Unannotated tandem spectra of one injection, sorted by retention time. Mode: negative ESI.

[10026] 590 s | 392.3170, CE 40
(130.0863, 100) (348.3263, 3) (392.3172, 91)

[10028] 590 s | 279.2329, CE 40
(279.1641, 1) (279.1827, 2) (279.2004, 4) (279.2326, 100)

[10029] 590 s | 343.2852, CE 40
(72.9920, 25) (75.0076, 9) (255.2364, 1) (300.9989, 1) (322.9964, 1) (343.2856, 100)

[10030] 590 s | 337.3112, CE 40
(96.9588, 4) (132.9791, 1) (225.2257, 1) (293.2898, 1) (300.9842, 1) (316.9858, 1) (337.3118, 100)

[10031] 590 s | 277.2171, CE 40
(146.0829, 13) (147.0818, 12) (188.9993, 13) (192.9911, 23) (209.0059, 20) (214.0563, 66) (214.0828, 100) (216.9920, 17) (228.9919, 14) (233.1940, 29) (256.9851, 19)

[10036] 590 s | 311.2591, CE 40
(57.0338, 2) (69.0339, 1) (71.0496, 2) (118.9651, 4) (146.9603, 27) (149.0967, 4) (174.9554, 51) (183.0129, 1) (239.2413, 1) (242.9424, 3) (251.2406, 1) (265.2577, 2) (267.2695, 9) (293.2482, 4) (300.9832, 2) (311.2593, 100)

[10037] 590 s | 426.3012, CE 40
(58.0290, 2) (72.0084, 4) (91.0542, 5) (112.9856, 2) (147.0443, 22) (164.0709, 49) (222.9639, 1) (290.2507, 2) (300.9784, 3) (426.3018, 100)

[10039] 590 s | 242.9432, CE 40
(118.9651, 15) (146.9602, 70) (160.9769, 4) (174.9554, 100)

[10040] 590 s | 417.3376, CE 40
(59.0686, 1) (108.0205, 10) (109.0284, 2) (152.9948, 5) (153.9982, 2) (154.9988, 2) (216.0972, 8) (216.1237, 3) (279.2332, 9) (280.2344, 6) (281.2400, 25) (300.9966, 3) (389.3428, 18) (396.9927, 1) (417.3381, 100)

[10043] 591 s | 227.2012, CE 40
(62.0265, 1) (70.9982, 2) (78.9579, 9) (86.9934, 3) (92.9952, 2) (102.9884, 5) (114.9875, 6) (130.9825, 32) (140.9966, 2) (142.9929, 4) (152.9948, 23) (158.9776, 38) (162.9998, 4) (178.9944, 4) (181.0726, 3) (187.0023, 2) (198.9999, 2) (206.9894, 4) (207.0080, 2) (209.1194, 1) (210.9725, 9) (217.8545, 1) (217.8917, 3) (227.2012, 100)

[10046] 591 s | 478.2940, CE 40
(78.9579, 71) (96.9685, 7) (152.9950, 22) (171.0056, 24) (300.9716, 2) (404.2567, 2) (478.2942, 100)

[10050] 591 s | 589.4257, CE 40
(112.9845, 100) (133.0283, 4) (180.9724, 21) (248.9323, 2) (248.9605, 57) (301.0052, 4) (316.9479, 31) (384.9342, 3) (589.4269, 11)

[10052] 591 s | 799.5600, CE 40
(57.9484, 16) (71.9889, 16) (158.7979, 19) (300.9660, 42) (301.0075, 100) (433.7568, 20) (710.5343, 35)

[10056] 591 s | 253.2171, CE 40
(59.0132, 1) (235.2101, 1) (253.2173, 100)

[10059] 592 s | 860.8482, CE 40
(78.9579, 41) (152.9959, 13) (205.9891, 9) (214.7692, 100) (241.0150, 13) (279.2337, 15) (280.2388, 20) (281.2509, 18) (282.2557, 13) (300.9829, 28) (323.8469, 9) (678.4766, 10) (690.9498, 9) (703.4172, 10)

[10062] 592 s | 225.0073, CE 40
(74.9895, 12) (76.9696, 2) (76.9868, 3) (89.0233, 10) (92.9951, 2) (93.0009, 3) (128.9964, 2) (149.0099, 3) (150.9898, 6) (151.0072, 4) (157.0125, 4) (179.0572, 2) (204.9902, 9) (208.9554, 3) (208.9759, 91) (214.9385, 9) (214.9652, 7) (225.0094, 100)

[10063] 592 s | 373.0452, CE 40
(87.9972, 4) (91.0212, 5) (91.9215, 4) (146.9615, 8) (150.9895, 11) (174.9567, 8) (208.9760, 29) (214.9126, 11) (214.9344, 47) (225.0072, 46) (236.9519, 12) (245.0041, 4) (248.9986, 4) (266.9635, 4) (300.9680, 5) (301.0008, 9) (304.9169, 6) (340.9851, 5) (357.0139, 100) (358.9994, 11) (373.0499, 35)

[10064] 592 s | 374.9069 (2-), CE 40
(54.1381, 12) (55.3108, 12) (60.0770, 11) (62.4036, 21) (73.7683, 12) (86.5150, 13) (102.9564, 47) (159.0432, 13) (197.9613, 14) (205.2925, 13) (215.1984, 52) (215.2248, 100) (276.3507, 12) (300.9951, 48) (305.3602, 14) (318.3583, 15) (444.2937, 13) (518.2322, 14) (540.1793, 16) (572.6767, 13) (622.1458, 15)

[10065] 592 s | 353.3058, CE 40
(88.0396, 3) (96.9589, 17) (120.9618, 5) (137.0045, 2) (148.9566, 9) (156.0700, 2) (163.1141, 2) (197.0281, 3) (215.1521, 2) (215.1872, 9) (215.2261, 6) (216.9458, 8) (237.2228, 2) (285.0023, 2) (285.2443, 4) (287.3544, 2) (292.9863, 2) (300.9992, 3) (309.2827, 3) (337.2224, 3) (353.3096, 100)

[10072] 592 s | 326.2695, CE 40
(228.0360, 19) (243.2957, 13) (300.9609, 20) (301.0026, 100)

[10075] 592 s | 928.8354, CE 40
(99.1066, 8) (215.0837, 100) (300.9995, 21) (341.9732, 8)

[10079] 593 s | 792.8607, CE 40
(55.9242, 23) (60.0274, 26) (112.9854, 34) (248.9625, 28) (301.0079, 100)

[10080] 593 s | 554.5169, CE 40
(148.8163, 2) (225.2220, 5) (237.2220, 5) (254.2491, 11) (255.2328, 20) (267.2337, 19) (269.2498, 4) (280.2661, 6) (296.2604, 14) (298.2751, 19) (300.9999, 6) (310.2745, 14) (371.0729, 2) (386.8122, 2) (494.3232, 3) (554.5154, 100)

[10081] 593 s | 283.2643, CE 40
(58.9005, 1) (166.9933, 1) (179.0127, 1) (194.9888, 2) (214.9958, 1) (215.8479, 12) (216.9925, 3) (242.9882, 1) (262.9965, 3) (268.0410, 2) (283.2684, 100)

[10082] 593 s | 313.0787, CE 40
(74.9897, 6) (91.0209, 31) (93.0009, 2) (213.8722, 4) (213.8926, 7) (213.9143, 4) (215.8158, 3) (215.8527, 4) (237.2243, 2) (255.2044, 3) (255.2330, 100) (283.2643, 43) (299.2271, 3) (301.0033, 3)

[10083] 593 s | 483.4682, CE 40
(78.9579, 11) (152.9949, 30) (213.8237, 3) (213.8501, 4) (227.0321, 4) (255.2329, 100)

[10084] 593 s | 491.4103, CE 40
(97.8756, 11) (201.9335, 14) (201.9670, 11) (272.1479, 12) (294.9180, 12) (300.9915, 100) (327.1472, 14) (419.4352, 14) (447.4262, 32)

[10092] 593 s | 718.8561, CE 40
(174.9569, 42) (249.8689, 25) (300.9953, 100) (310.9356, 30) (343.2269, 30) (355.1489, 31) (573.9560, 30)

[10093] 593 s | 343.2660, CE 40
(72.9919, 100) (75.0076, 31) (122.0369, 3) (135.0447, 3) (216.1384, 16) (255.2295, 2) (300.9708, 4) (301.0057, 3) (302.9882, 3) (322.9975, 4)

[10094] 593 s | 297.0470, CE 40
(80.0694, 3) (92.9274, 5) (116.9858, 4) (132.9812, 9) (146.9620, 4) (149.0086, 51) (160.9772, 16) (213.9552, 4) (213.9782, 61) (228.9895, 7) (251.2401, 9) (253.2591, 4) (256.9845, 6) (259.9495, 3) (264.9845, 33) (276.9926, 9) (281.0197, 14) (297.0473, 100)

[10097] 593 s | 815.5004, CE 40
(80.9650, 23) (191.2062, 8) (215.0285, 100) (300.9696, 15) (301.0068, 17) (328.8115, 9) (489.1798, 7) (776.1618, 9)

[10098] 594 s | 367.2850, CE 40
(99.0737, 7) (149.0962, 96) (205.1591, 100) (214.9806, 8) (215.0155, 38) (215.0557, 13) (255.2361, 7) (300.9761, 11) (323.2963, 75) (346.9994, 12)

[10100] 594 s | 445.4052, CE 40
(55.0178, 2) (63.9416, 1) (81.0335, 2) (95.0490, 2) (104.9526, 6) (110.9751, 2) (112.9850, 2) (123.0442, 6) (135.9594, 1) (136.0526, 1) (167.0351, 1) (172.9426, 1) (214.8450, 12) (240.9295, 5) (300.9724, 2) (301.0083, 2) (308.9215, 1) (389.3840, 2) (427.3232, 3) (445.4072, 100)

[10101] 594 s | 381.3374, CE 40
(79.9562, 11) (95.9512, 2) (96.9589, 100) (122.9749, 6) (313.2740, 2) (335.3324, 10) (381.3360, 26)

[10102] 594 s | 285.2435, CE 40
(148.9565, 1) (214.1924, 2) (214.2187, 2) (237.2223, 3) (239.2377, 51) (267.2329, 1) (285.2434, 100)

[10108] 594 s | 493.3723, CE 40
(112.9860, 7) (142.0204, 3) (300.9773, 15) (351.2005, 4) (365.2181, 6) (425.3451, 3) (493.3705, 100)

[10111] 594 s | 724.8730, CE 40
(112.9842, 62) (180.9792, 13) (301.0002, 100) (316.9518, 17) (333.7848, 16) (599.0287, 15) (710.1068, 27)

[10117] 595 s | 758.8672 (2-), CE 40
(105.0346, 15) (143.3820, 15) (152.9938, 16) (157.5073, 16) (191.6266, 14) (197.8741, 15) (215.9018, 63) (215.9282, 100) (255.2324, 36) (271.2274, 32) (279.2322, 47) (284.2094, 17) (295.2272, 23) (301.0081, 27) (364.1420, 18) (818.1799, 19)

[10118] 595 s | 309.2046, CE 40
(79.9571, 4) (96.9590, 36) (104.9528, 59) (110.9755, 3) (112.9854, 9) (116.1368, 2) (147.9800, 2) (158.9272, 3) (172.9429, 6) (190.9149, 2) (204.9904, 5) (216.1843, 24) (224.9996, 4) (235.8628, 3) (240.9344, 5) (240.9911, 5) (241.2173, 100) (265.2561, 2) (268.9889, 3) (288.9909, 4) (291.2005, 3) (301.0055, 6)

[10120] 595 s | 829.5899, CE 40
(78.9578, 100) (96.9692, 26) (152.9971, 33) (219.7785, 23) (241.0156, 45) (253.2204, 94) (279.2364, 70) (280.9033, 24) (281.2514, 47) (300.9779, 58) (301.0401, 34) (301.0892, 23) (352.2548, 23)

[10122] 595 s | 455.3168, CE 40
(69.0338, 3) (107.0501, 2) (109.0647, 26) (112.9845, 22) (114.9891, 9) (180.9741, 3) (182.9789, 3) (248.9644, 5) (250.9684, 7) (300.9708, 8) (301.0134, 7) (323.2782, 2) (339.2734, 2) (353.2852, 11) (355.3017, 14) (367.3049, 3) (383.2974, 3) (383.3429, 3) (393.2803, 3) (395.2957, 37) (409.3186, 3) (411.2657, 4) (411.3268, 100) (455.3167, 96)

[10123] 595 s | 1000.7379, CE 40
(78.9580, 16) (152.9958, 4) (279.1970, 3) (279.2330, 100) (301.0020, 4) (1000.7381, 62)

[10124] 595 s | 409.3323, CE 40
(78.9579, 43) (96.9685, 4) (152.9666, 2) (152.9950, 100) (171.0061, 3) (217.9021, 4) (255.2326, 3) (363.3264, 5) (409.3373, 22)

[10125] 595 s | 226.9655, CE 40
(70.9981, 5) (78.9584, 5) (86.9935, 8) (92.9953, 4) (102.9885, 11) (114.9876, 19) (117.1152, 3) (130.9827, 83) (140.9962, 3) (142.9919, 12) (144.9997, 3) (152.9969, 10) (158.9778, 100) (163.0002, 8) (178.9943, 7) (181.0729, 5) (183.1411, 3) (187.0016, 5) (188.9500, 3) (206.9894, 10) (207.0084, 4) (210.9764, 8)

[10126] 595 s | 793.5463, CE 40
(112.9853, 45) (270.2761, 28) (272.3344, 33) (279.2368, 49) (281.2528, 36) (300.9949, 100) (604.9145, 33) (638.3743, 32)

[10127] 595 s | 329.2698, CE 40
(72.9919, 20) (75.0080, 7) (90.9332, 9) (146.9229, 7) (187.1286, 4) (192.9293, 8) (226.7737, 5) (240.9917, 7) (268.9883, 11) (288.9906, 8) (300.9606, 7) (301.0042, 22) (329.2701, 100)

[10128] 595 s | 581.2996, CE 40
(80.9641, 44) (104.9529, 73) (110.9867, 10) (112.9844, 55) (164.9880, 11) (180.9744, 12) (225.0096, 25) (240.9320, 31) (241.2203, 11) (248.9640, 8) (300.9750, 41) (301.0168, 15) (308.9208, 25) (309.2083, 17) (358.9998, 11) (374.8845, 10) (535.5259, 30) (581.3000, 100)

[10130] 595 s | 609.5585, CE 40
(135.1663, 14) (183.7881, 15) (214.0045, 14) (242.0853, 15) (300.9553, 24) (300.9974, 100) (431.9496, 17)

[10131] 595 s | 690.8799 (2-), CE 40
(152.9949, 32) (205.8728, 2) (221.6313, 6) (221.6521, 3) (255.2327, 100) (300.9960, 8) (308.6763, 2) (434.2664, 3) (525.6703, 3) (616.4661, 3)

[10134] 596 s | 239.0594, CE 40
(74.9896, 5) (91.0210, 6) (102.9557, 18) (149.0088, 3) (222.9930, 3) (223.0047, 4) (223.0281, 100)

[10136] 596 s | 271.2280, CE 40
(59.0131, 2) (187.0010, 3) (202.9946, 4) (204.9917, 6) (223.0007, 2) (225.2223, 52) (230.9892, 3) (250.9966, 6) (271.2281, 100)

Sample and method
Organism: Triticum aestivum
Instrument: Thermo Q Exactive HF-X Orbitrap
Sample: method: negative polarity, C18; material: grain; strain: Zhengmai 7698; extract: 80% methanol; cultivar: ZM7698; chromatography: Reversed phase; Thermo Hypersil GOLD C18 (100 x 2.1mm, 1.9um)
Project: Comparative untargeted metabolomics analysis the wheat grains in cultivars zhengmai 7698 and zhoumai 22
